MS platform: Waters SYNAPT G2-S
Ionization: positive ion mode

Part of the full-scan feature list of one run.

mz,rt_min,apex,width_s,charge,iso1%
673.427,13.90,7.1e2,28,-,-
910.787,13.90,6.8e2,12,-,-
915.773,13.90,6.7e2,9,-,-
919.714,13.92,1.5e3,198,-,-
816.656,13.92,1.0e3,43,-,-
937.757,13.92,8.3e2,17,-,-
273.168,13.92,6.2e2,7,-,-
867.737,13.94,2.3e3,208,1,54
865.724,13.94,2.2e3,208,-,-
830.672,13.94,1.7e3,13,-,-
869.752,13.94,1.5e3,210,-,-
901.744,13.94,1.2e3,35,1,57
913.757,13.94,1.0e3,8,-,-
703.548,13.94,9.8e2,45,-,-
684.474,13.94,9.0e2,18,-,-
191.113,13.94,8.0e2,8,-,-
842.727,13.95,2.5e3,203,-,-
230.142,13.95,2.2e3,213,-,-
908.773,13.95,2.1e3,206,1,65
883.766,13.95,2.0e3,214,1,54
305.156,13.95,1.3e3,194,-,-
801.637,13.95,1.1e3,207,-,-
1167.263,13.95,8.9e2,7,-,-
393.210,13.95,8.7e2,17,-,-
853.668,13.95,7.2e2,10,-,-
146.980,13.98,3.1e3,222,-,-
385.178,13.98,1.8e3,119,-,-
194.118,13.98,8.6e2,12,-,-
858.754,13.98,8.3e2,88,-,-
150.067,13.98,7.8e2,5,-,-
893.752,13.98,7.5e2,12,-,-
618.433,13.98,7.0e2,5,-,-
156.113,13.98,6.3e2,5,-,-
268.263,14.00,2.8e3,12,-,-
357.146,14.00,2.7e3,93,-,-
365.277,14.00,2.6e3,18,-,-
118.086,14.00,1.8e3,13,-,-
139.050,14.00,1.4e3,12,-,-
827.642,14.00,1.2e3,7,-,-
591.497,14.00,1.1e3,15,-,-
686.447,14.00,9.0e2,32,-,-
249.156,14.00,8.7e2,13,-,-
409.280,14.02,2.7e3,14,-,-
371.326,14.02,2.6e3,12,-,-
813.689,14.02,2.5e3,23,1,51
787.668,14.02,1.1e3,16,-,-
399.356,14.02,1.0e3,10,-,-
576.506,14.02,9.2e2,4,-,-
789.637,14.02,8.6e2,11,-,-
365.105,14.03,2.4e3,6,-,-
111.020,14.03,2.3e3,6,-,-
395.220,14.03,1.8e3,7,-,-
381.079,14.03,1.1e3,5,-,-
995.501,14.03,1.0e3,5,-,-
437.313,14.03,1.0e3,8,-,-
296.295,14.03,8.4e2,8,-,-
132.947,14.05,3.2e3,5,-,-
104.954,14.05,2.9e3,5,-,-
140.976,14.05,2.8e3,6,-,-
173.973,14.05,2.7e3,5,-,-
109.515,14.05,2.7e3,9,-,-
114.957,14.05,2.1e3,7,-,-
209.013,14.05,1.8e3,5,-,-
121.957,14.05,1.8e3,4,-,-
245.879,14.05,1.7e3,7,-,-
215.890,14.05,1.4e3,4,-,-
145.954,14.05,1.3e3,7,-,-
354.193,14.05,1.3e3,4,-,-
248.863,14.05,1.1e3,4,-,-
184.985,14.05,1.1e3,7,-,-
250.863,14.07,3.1e3,4,-,-
252.858,14.07,2.6e3,4,-,-
150.957,14.07,1.6e3,5,-,-
158.986,14.07,1.5e3,4,-,-
291.889,14.07,1.1e3,4,-,-
1112.675,14.07,1.0e3,9,-,-
218.910,14.08,2.8e3,5,-,-
153.993,14.08,1.8e3,5,-,-
475.325,14.08,1.2e3,15,-,-
461.214,14.10,2.8e3,9,-,-
143.996,14.10,2.7e3,6,-,-
102.970,14.10,1.9e3,5,-,-
225.911,14.10,1.9e3,10,-,-
156.890,14.10,1.8e3,9,-,-
202.895,14.10,9.9e2,5,-,-
451.193,14.10,9.9e2,5,-,-
410.167,14.13,2.0e3,8,-,-
240.885,14.13,1.5e3,5,-,-
1168.076,14.14,2.2e3,19,-,-
448.159,14.14,1.9e3,8,-,-
935.621,14.14,1.8e3,10,-,-
1168.708,14.14,1.7e3,18,-,-
1100.649,14.14,1.6e3,12,1,108
313.905,14.14,1.3e3,8,-,-
1181.640,14.14,1.2e3,19,-,-
1181.955,14.16,1.7e3,12,-,-
130.957,14.16,1.7e3,4,-,-
155.974,14.16,1.6e3,33,-,-
984.491,14.16,1.2e3,9,-,-
1100.891,14.18,2.2e3,11,-,-
1112.202,14.18,2.0e3,18,-,-
1112.488,14.18,1.9e3,7,-,-
1098.538,14.18,1.6e3,14,-,-
1050.749,14.18,1.5e3,13,-,-
1170.383,14.18,1.4e3,8,-,-
1167.835,14.18,1.3e3,6,-,-
1038.403,14.20,2.4e3,9,-,-
1038.739,14.20,2.0e3,13,-,-
1169.131,14.20,2.0e3,8,1,66
1112.375,14.20,1.9e3,18,-,-
1100.069,14.20,1.9e3,17,1,79
1098.717,14.20,1.9e3,12,-,-
983.276,14.20,1.9e3,12,-,-
1050.692,14.20,1.8e3,8,-,-
1181.777,14.20,1.8e3,12,-,-
1181.900,14.20,1.7e3,9,-,-
1111.139,14.20,1.6e3,12,-,-
934.812,14.20,1.6e3,14,-,-
1180.583,14.20,1.6e3,9,1,110
1098.251,14.20,1.5e3,5,-,-
1180.778,14.20,1.5e3,8,-,-
1168.396,14.20,1.5e3,8,-,-
1050.639,14.20,1.4e3,15,-,-
1180.645,14.20,1.4e3,9,-,-
1166.388,14.20,1.3e3,5,-,-
985.013,14.21,3.2e3,15,-,-
1100.426,14.21,3.1e3,13,-,-
1100.494,14.21,3.1e3,8,1,67
935.560,14.21,2.7e3,13,-,-
1112.312,14.21,2.6e3,11,-,-
984.595,14.21,2.4e3,19,1,84
935.413,14.21,2.4e3,14,-,-
1169.079,14.21,2.2e3,16,1,57
140.951,14.21,2.1e3,15,-,-
1100.850,14.21,2.0e3,7,1,74
1050.524,14.21,1.8e3,15,-,-
1050.465,14.21,1.7e3,6,-,-
1168.018,14.21,1.7e3,16,2,114
1098.835,14.21,1.7e3,14,-,-
1112.497,14.21,1.7e3,19,-,-
1101.720,14.21,1.6e3,12,-,-
935.011,14.21,1.5e3,14,2,148
982.222,14.21,1.5e3,11,-,-
1111.258,14.21,1.5e3,9,-,-
850.606,14.21,1.5e3,11,-,-
984.421,14.21,1.5e3,10,-,-
985.747,14.21,1.4e3,16,-,-
935.213,14.21,1.4e3,14,2,125
1112.419,14.21,1.2e3,8,-,-
158.003,14.23,3.0e3,20,-,-
1169.272,14.23,3.0e3,8,1,48
983.861,14.23,2.9e3,10,-,-
1040.294,14.23,2.4e3,15,-,-
1112.254,14.23,2.3e3,11,-,-
984.332,14.23,2.3e3,10,-,-
1099.302,14.23,2.2e3,15,-,-
1100.838,14.23,2.2e3,22,1,68
984.282,14.23,2.2e3,13,-,-
1099.715,14.23,2.1e3,13,-,-
104.009,14.23,2.1e3,20,-,-
1112.437,14.23,2.1e3,17,-,-
1099.541,14.23,2.1e3,14,-,-
1181.839,14.23,2.1e3,14,-,-
934.861,14.23,2.0e3,16,2,66
995.341,14.23,1.9e3,11,-,-
982.333,14.23,1.9e3,13,1,92
1040.463,14.23,1.8e3,13,-,-
1037.850,14.23,1.8e3,13,2,123
1168.325,14.23,1.7e3,16,2,107
1167.706,14.23,1.7e3,11,2,143
1050.804,14.23,1.6e3,14,-,-
983.644,14.23,1.6e3,13,-,-
1038.182,14.23,1.5e3,13,3,203
1101.242,14.23,1.5e3,10,-,-
1099.018,14.23,1.5e3,17,-,-
1036.575,14.23,1.4e3,8,3,125
163.990,14.23,1.3e3,13,-,-
1168.994,14.23,1.2e3,6,3,245
145.035,14.25,2.8e3,27,-,-
984.225,14.25,2.6e3,11,1,56
1169.205,14.25,2.6e3,15,2,76
1099.959,14.25,2.5e3,17,-,-
1039.011,14.25,2.4e3,12,3,131
1100.191,14.25,2.2e3,13,1,87
1036.687,14.25,2.2e3,13,-,-
984.585,14.25,2.2e3,8,3,141
1168.264,14.25,2.2e3,21,-,-
1100.014,14.25,2.2e3,9,3,102
1167.953,14.25,2.1e3,9,2,89
1038.294,14.25,2.1e3,15,3,99
1039.281,14.25,2.0e3,15,3,149
1112.266,14.25,2.0e3,8,-,-
934.760,14.25,1.9e3,13,2,136
1099.733,14.25,1.9e3,11,-,-
1167.585,14.25,1.8e3,12,1,107
1099.141,14.25,1.8e3,5,3,133
1112.555,14.25,1.8e3,16,-,-
1038.017,14.25,1.7e3,13,3,123
891.108,14.25,1.7e3,16,-,-
1181.714,14.25,1.6e3,17,-,-
1097.775,14.25,1.6e3,11,-,-
1099.938,14.25,1.6e3,10,-,-
1167.653,14.25,1.6e3,10,2,119
1168.887,14.25,1.5e3,9,2,210
983.116,14.25,1.5e3,8,3,103
934.613,14.25,1.5e3,20,-,-
1180.457,14.25,1.5e3,15,-,-
985.912,14.25,1.5e3,8,-,-
1037.888,14.25,1.5e3,9,-,-
934.164,14.25,1.5e3,14,2,155
1099.075,14.25,1.5e3,14,3,175
984.609,14.25,1.4e3,9,2,131
1098.887,14.25,1.3e3,9,-,-
934.465,14.25,1.3e3,10,-,-
1098.367,14.25,1.3e3,7,-,-
933.367,14.25,1.2e3,7,-,-
1038.683,14.27,3.1e3,12,2,73
984.961,14.27,3.1e3,13,-,-
1100.781,14.27,3.0e3,12,1,50
1100.313,14.27,3.0e3,9,1,59
1100.373,14.27,2.9e3,15,1,57
1100.718,14.27,2.8e3,16,-,-
891.156,14.27,2.8e3,14,-,-
983.805,14.27,2.6e3,13,-,-
983.911,14.27,2.6e3,13,-,-
1099.665,14.27,2.6e3,14,-,-
1099.554,14.27,2.5e3,7,-,-
934.964,14.27,2.5e3,11,1,59
1099.435,14.27,2.4e3,8,3,107
935.711,14.27,2.4e3,9,2,65
985.492,14.27,2.3e3,14,-,-
1039.230,14.27,2.3e3,12,3,154
985.066,14.27,2.3e3,11,-,-
1038.459,14.27,2.3e3,13,3,122
984.539,14.27,2.3e3,16,3,157
1169.186,14.27,2.2e3,10,2,90
1101.485,14.27,2.2e3,9,-,-
1100.128,14.27,2.2e3,8,1,66
1100.996,14.27,2.1e3,9,2,96
891.255,14.27,2.1e3,14,-,-
1100.081,14.27,2.0e3,7,-,-
984.489,14.27,2.0e3,6,-,-
935.813,14.27,1.9e3,13,-,-
1169.565,14.27,1.9e3,10,-,-
1097.721,14.27,1.9e3,13,-,-
1040.184,14.27,1.8e3,18,3,112
1097.790,14.27,1.8e3,11,1,107
1166.329,14.27,1.8e3,17,-,-
1050.579,14.27,1.8e3,13,-,-
982.547,14.27,1.8e3,7,-,-
935.064,14.27,1.7e3,13,-,-
985.273,14.27,1.7e3,9,-,-
1097.669,14.27,1.6e3,8,3,103
890.393,14.27,1.6e3,12,-,-
1036.851,14.27,1.6e3,15,-,-
1036.731,14.27,1.6e3,10,3,101
1098.138,14.27,1.6e3,10,-,-
1037.907,14.27,1.6e3,6,3,133
1036.799,14.27,1.6e3,19,-,-
983.228,14.27,1.6e3,13,-,-
936.461,14.27,1.6e3,6,-,-
850.560,14.27,1.6e3,9,-,-
1169.632,14.27,1.5e3,9,-,-
1169.297,14.27,1.5e3,8,-,-
1166.145,14.27,1.4e3,9,-,-
934.011,14.27,1.4e3,15,-,-
1169.499,14.27,1.4e3,10,3,107
1098.954,14.27,1.4e3,15,-,-
983.011,14.27,1.3e3,8,-,-
1169.762,14.27,1.3e3,10,2,113
1170.524,14.27,1.2e3,8,-,-
984.698,14.29,3.0e3,14,1,66
1039.853,14.29,2.9e3,10,-,-
1100.254,14.29,2.6e3,12,1,70
935.612,14.29,2.6e3,11,-,-
891.063,14.29,2.6e3,9,-,-
983.961,14.29,2.5e3,17,-,-
983.697,14.29,2.5e3,7,-,-
1038.624,14.29,2.5e3,14,3,94
934.914,14.29,2.5e3,12,-,-
1039.797,14.29,2.5e3,12,-,-
1038.409,14.29,2.4e3,9,2,91
984.441,14.29,2.4e3,15,1,54
934.713,14.29,2.3e3,14,-,-
984.650,14.29,2.3e3,20,1,69
1099.600,14.29,2.3e3,16,-,-
1099.790,14.29,2.2e3,6,-,-
1099.370,14.29,2.2e3,15,-,-
984.065,14.29,2.2e3,13,-,-
984.385,14.29,2.2e3,11,1,86
985.330,14.29,2.2e3,12,-,-
1098.905,14.29,2.1e3,16,1,95
1039.076,14.29,2.0e3,10,3,204
891.202,14.29,2.0e3,16,-,-
985.173,14.29,2.0e3,12,-,-
982.438,14.29,2.0e3,8,1,79
983.754,14.29,2.0e3,12,-,-
1036.957,14.29,2.0e3,6,-,-
984.177,14.29,1.9e3,10,-,-
1100.144,14.29,1.9e3,15,3,176
1170.456,14.29,1.9e3,7,-,-
1099.246,14.29,1.9e3,12,-,-
1101.433,14.29,1.8e3,11,-,-
1169.013,14.29,1.8e3,19,2,125
933.217,14.29,1.8e3,9,-,-
982.487,14.29,1.7e3,15,-,-
1168.274,14.29,1.7e3,6,2,89
1098.658,14.29,1.6e3,11,-,-
985.544,14.29,1.6e3,13,-,-
1170.392,14.29,1.6e3,8,-,-
1037.014,14.29,1.6e3,9,-,-
850.830,14.29,1.6e3,5,-,-
936.013,14.29,1.6e3,11,-,-
933.269,14.29,1.5e3,10,-,-
982.392,14.29,1.5e3,9,-,-
1039.964,14.29,1.5e3,11,-,-
1097.604,14.29,1.5e3,10,-,-
1169.709,14.29,1.5e3,9,2,120
1166.268,14.29,1.5e3,13,-,-
890.299,14.29,1.4e3,9,-,-
891.013,14.29,1.4e3,13,3,121
936.414,14.29,1.3e3,13,-,-
981.283,14.29,1.3e3,10,-,-
241.884,14.31,3.0e3,22,-,-
1101.019,14.31,2.4e3,11,-,-
984.012,14.31,2.1e3,14,-,-
1099.838,14.31,2.1e3,18,-,-
1168.384,14.31,1.6e3,9,-,-
983.163,14.31,1.5e3,7,1,93
983.070,14.31,1.4e3,10,-,-
982.179,14.31,1.4e3,5,-,-
449.156,14.33,1.8e3,18,-,-
439.146,14.38,1.5e3,10,-,-
143.040,14.38,1.4e3,34,-,-
755.621,14.39,7.9e2,13,-,-
127.979,14.39,5.8e2,26,-,-
167.986,14.39,5.5e2,11,-,-
137.988,14.42,1.3e3,25,-,-
475.325,14.42,1.2e3,22,-,-
169.977,14.42,1.0e3,27,-,-
142.977,14.42,7.4e2,7,-,-
215.125,14.42,7.3e2,19,-,-
246.935,14.42,7.0e2,27,-,-
140.993,14.42,4.4e2,16,-,-
214.894,14.42,4.1e2,26,-,-
201.969,14.42,3.9e2,11,-,-
154.990,14.44,1.9e3,30,-,-
173.973,14.44,4.1e2,7,-,-
227.175,14.46,2.1e3,32,-,-
101.950,14.46,1.3e3,9,-,-
755.372,14.46,1.1e3,12,2,57
320.873,14.46,6.0e2,7,-,-
127.967,14.46,4.1e2,21,-,-
124.087,14.46,3.6e2,15,-,-
171.993,14.47,1.6e3,28,-,-
150.113,14.47,8.0e2,19,-,-
341.900,14.47,4.1e2,11,-,-
300.874,14.47,2.9e2,5,-,-
238.932,14.47,2.8e2,9,-,-
249.157,14.49,2.5e3,36,-,-
129.953,14.49,1.5e3,29,-,-
130.933,14.49,1.1e3,13,-,-
265.860,14.49,6.4e2,12,-,-
253.836,14.49,5.7e2,10,-,-
145.930,14.49,5.3e2,26,-,-
135.927,14.49,4.1e2,11,-,-
296.860,14.49,3.8e2,9,-,-
104.958,14.49,3.7e2,15,-,-
129.934,14.49,3.4e2,9,-,-
304.887,14.49,3.2e2,19,-,-
254.913,14.49,3.2e2,15,-,-
398.760,14.49,3.1e2,10,-,-
228.908,14.49,3.0e2,7,-,-
293.855,14.51,2.4e3,12,1,29
172.957,14.51,1.3e3,12,-,-
149.941,14.51,1.1e3,13,-,-
237.864,14.51,8.8e2,13,-,-
148.933,14.51,7.8e2,11,-,-
192.947,14.51,7.2e2,11,-,-
226.910,14.51,6.0e2,13,-,-
174.955,14.51,5.4e2,11,-,-
382.786,14.51,5.1e2,12,-,-
151.939,14.51,4.7e2,9,-,-
248.858,14.51,4.4e2,12,-,-
283.826,14.51,4.4e2,6,-,-
255.832,14.51,4.4e2,8,-,-
267.856,14.51,3.6e2,9,-,-
343.838,14.51,3.2e2,10,-,-
148.943,14.51,2.9e2,8,-,-
156.983,14.51,2.8e2,8,-,-
166.943,14.51,2.8e2,9,-,-
481.974,14.51,2.7e2,12,-,-
489.918,14.51,2.4e2,6,-,-
150.930,14.52,4.3e2,7,-,-
289.904,14.54,6.3e2,22,-,-
176.972,14.54,4.1e2,20,-,-
411.243,14.54,2.5e2,11,-,-
358.811,14.54,2.2e2,17,-,-
293.966,14.54,2.2e2,13,-,-
278.896,14.54,1.8e2,7,-,-
